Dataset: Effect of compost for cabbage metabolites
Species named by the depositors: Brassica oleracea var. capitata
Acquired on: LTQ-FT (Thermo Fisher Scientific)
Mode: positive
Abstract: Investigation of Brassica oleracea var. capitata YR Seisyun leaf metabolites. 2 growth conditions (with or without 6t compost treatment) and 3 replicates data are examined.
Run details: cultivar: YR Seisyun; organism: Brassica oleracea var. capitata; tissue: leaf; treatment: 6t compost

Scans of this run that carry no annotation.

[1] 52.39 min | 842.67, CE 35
data = [
    (662.56, 10),
    (680.38, 100),
    (824.83, 3)
]

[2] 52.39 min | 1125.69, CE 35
data = [
    (995.70, 7),
    (996.66, 4),
    (1038.62, 4),
    (1039.62, 2),
    (1066.60, 100),
    (1067.63, 61),
    (1096.61, 3),
    (1097.59, 3),
    (1106.65, 22),
    (1107.68, 18)
]

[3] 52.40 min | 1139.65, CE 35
data = [
    (1010.51, 4),
    (1053.61, 3),
    (1081.58, 100),
    (1111.61, 2),
    (1121.54, 41)
]

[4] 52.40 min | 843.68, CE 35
data = [
    (424.99, 2),
    (625.87, 3),
    (662.50, 6),
    (663.43, 8),
    (680.42, 48),
    (681.55, 100),
    (691.56, 4),
    (747.06, 4),
    (751.69, 2),
    (755.15, 4),
    (771.06, 2),
    (785.58, 3),
    (787.46, 2),
    (820.36, 3),
    (825.05, 14),
    (825.67, 9)
]

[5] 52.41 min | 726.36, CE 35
data = [
    (451.48, 16),
    (471.23, 12),
    (500.55, 19),
    (527.17, 16),
    (552.55, 12),
    (585.38, 14),
    (596.62, 49),
    (602.22, 19),
    (609.26, 60),
    (613.47, 89),
    (614.49, 27),
    (627.06, 27),
    (634.33, 16),
    (680.93, 16),
    (697.74, 20),
    (707.65, 100),
    (708.41, 49),
    (709.21, 25)
]

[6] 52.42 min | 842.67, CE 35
data = [
    (662.56, 8),
    (680.46, 100),
    (800.94, 2),
    (824.75, 2)
]

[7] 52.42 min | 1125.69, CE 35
data = [
    (995.58, 6),
    (996.68, 6),
    (1038.62, 3),
    (1039.59, 3),
    (1066.03, 11),
    (1066.83, 79),
    (1067.68, 100),
    (1096.67, 2),
    (1097.74, 5),
    (1106.12, 2),
    (1106.86, 17),
    (1107.69, 29)
]

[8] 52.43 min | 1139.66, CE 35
data = [
    (1010.54, 4),
    (1053.69, 3),
    (1081.57, 100),
    (1111.54, 3),
    (1121.59, 39)
]

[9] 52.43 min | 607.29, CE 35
data = [
    (395.23, 7),
    (547.25, 100),
    (548.34, 19),
    (575.28, 7),
    (579.41, 2)
]

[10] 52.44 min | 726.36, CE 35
data = [
    (242.15, 9),
    (385.37, 7),
    (415.34, 8),
    (445.39, 8),
    (516.48, 8),
    (580.07, 9),
    (595.99, 27),
    (597.03, 44),
    (597.66, 38),
    (609.31, 100),
    (613.41, 86),
    (614.50, 26),
    (623.44, 8),
    (639.87, 12),
    (697.60, 9),
    (707.59, 33),
    (708.46, 94),
    (709.30, 29)
]

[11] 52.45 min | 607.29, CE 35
data = [
    (395.16, 6),
    (547.31, 100),
    (548.40, 18),
    (575.23, 5),
    (579.29, 3)
]

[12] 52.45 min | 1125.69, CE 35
data = [
    (864.59, 2),
    (995.62, 6),
    (996.59, 5),
    (1038.69, 3),
    (1039.64, 2),
    (1066.60, 100),
    (1067.62, 67),
    (1096.70, 2),
    (1097.73, 3),
    (1106.62, 22),
    (1107.74, 19)
]

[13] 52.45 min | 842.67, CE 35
data = [
    (644.52, 2),
    (662.65, 12),
    (680.44, 100),
    (824.67, 4)
]

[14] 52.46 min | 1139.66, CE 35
data = [
    (1010.66, 4),
    (1053.62, 3),
    (1081.56, 100),
    (1111.76, 2),
    (1121.61, 39)
]

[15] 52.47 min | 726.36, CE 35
data = [
    (391.40, 32),
    (431.44, 19),
    (488.23, 23),
    (529.54, 26),
    (541.53, 29),
    (546.51, 25),
    (597.70, 18),
    (608.07, 37),
    (609.21, 59),
    (613.08, 40),
    (613.73, 72),
    (614.62, 55),
    (639.63, 20),
    (667.82, 21),
    (679.39, 83),
    (695.48, 24),
    (707.02, 49),
    (708.08, 100)
]

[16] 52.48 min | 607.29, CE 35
data = [
    (395.28, 4),
    (547.34, 100),
    (548.32, 23),
    (575.31, 6),
    (579.41, 3)
]

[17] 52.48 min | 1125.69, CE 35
data = [
    (864.58, 2),
    (899.52, 2),
    (995.65, 8),
    (996.64, 5),
    (1038.75, 3),
    (1039.74, 3),
    (1066.05, 19),
    (1066.70, 100),
    (1067.64, 75),
    (1096.61, 4),
    (1097.73, 3),
    (1106.65, 27),
    (1107.65, 19)
]

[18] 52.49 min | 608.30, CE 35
data = [
    (395.22, 3),
    (547.33, 100),
    (548.29, 41),
    (549.38, 4),
    (575.26, 7),
    (576.29, 3),
    (579.29, 2)
]

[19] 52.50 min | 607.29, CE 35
data = [
    (395.19, 2),
    (547.34, 100),
    (548.34, 17),
    (575.21, 7),
    (579.35, 3)
]

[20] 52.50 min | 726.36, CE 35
data = [
    (287.92, 22),
    (318.34, 16),
    (371.61, 20),
    (396.39, 12),
    (452.22, 17),
    (497.14, 19),
    (505.45, 14),
    (595.60, 12),
    (596.44, 20),
    (609.36, 100),
    (613.45, 94),
    (614.38, 22),
    (623.39, 18),
    (627.23, 19),
    (640.54, 13),
    (652.87, 14),
    (707.57, 82),
    (708.31, 31)
]

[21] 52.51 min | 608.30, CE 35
data = [
    (395.23, 2),
    (547.32, 100),
    (548.29, 40),
    (549.35, 3),
    (575.30, 6),
    (576.31, 2),
    (579.31, 3)
]

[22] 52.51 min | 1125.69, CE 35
data = [
    (864.51, 2),
    (995.46, 7),
    (996.69, 6),
    (1038.54, 2),
    (1039.57, 4),
    (1066.59, 80),
    (1067.62, 100),
    (1096.65, 2),
    (1097.72, 4),
    (1106.68, 21),
    (1107.67, 29)
]

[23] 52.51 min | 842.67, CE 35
data = [
    (662.58, 10),
    (680.48, 100),
    (819.69, 2),
    (824.56, 5)
]

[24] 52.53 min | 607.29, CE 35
data = [
    (395.23, 3),
    (547.32, 100),
    (548.31, 20),
    (575.26, 6),
    (579.20, 2)
]

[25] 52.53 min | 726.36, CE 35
data = [
    (299.50, 17),
    (413.03, 6),
    (421.46, 14),
    (459.18, 8),
    (487.58, 14),
    (529.53, 9),
    (596.80, 50),
    (609.30, 100),
    (612.86, 27),
    (613.57, 98),
    (621.39, 11),
    (637.82, 7),
    (673.60, 9),
    (679.48, 19),
    (695.24, 7),
    (707.22, 71),
    (708.37, 24),
    (709.14, 48)
]

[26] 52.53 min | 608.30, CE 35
data = [
    (547.35, 100),
    (548.32, 42),
    (549.33, 3),
    (575.24, 7),
    (576.32, 3),
    (579.30, 2)
]

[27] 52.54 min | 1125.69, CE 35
data = [
    (995.68, 6),
    (996.61, 3),
    (1038.74, 3),
    (1066.60, 100),
    (1067.62, 52),
    (1096.67, 4),
    (1106.68, 21),
    (1107.67, 14)
]

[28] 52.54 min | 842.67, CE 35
data = [
    (662.60, 13),
    (680.43, 100),
    (824.34, 7)
]

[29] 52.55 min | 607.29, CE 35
data = [
    (547.33, 100),
    (548.46, 19),
    (575.27, 6),
    (579.30, 3)
]

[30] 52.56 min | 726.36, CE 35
data = [
    (309.13, 10),
    (446.02, 14),
    (457.20, 10),
    (522.26, 11),
    (553.55, 10),
    (576.34, 18),
    (596.49, 46),
    (599.15, 12),
    (608.93, 82),
    (609.63, 11),
    (613.37, 100),
    (614.74, 29),
    (639.28, 9),
    (680.33, 15),
    (681.62, 31),
    (707.25, 85),
    (708.01, 41),
    (708.85, 19)
]
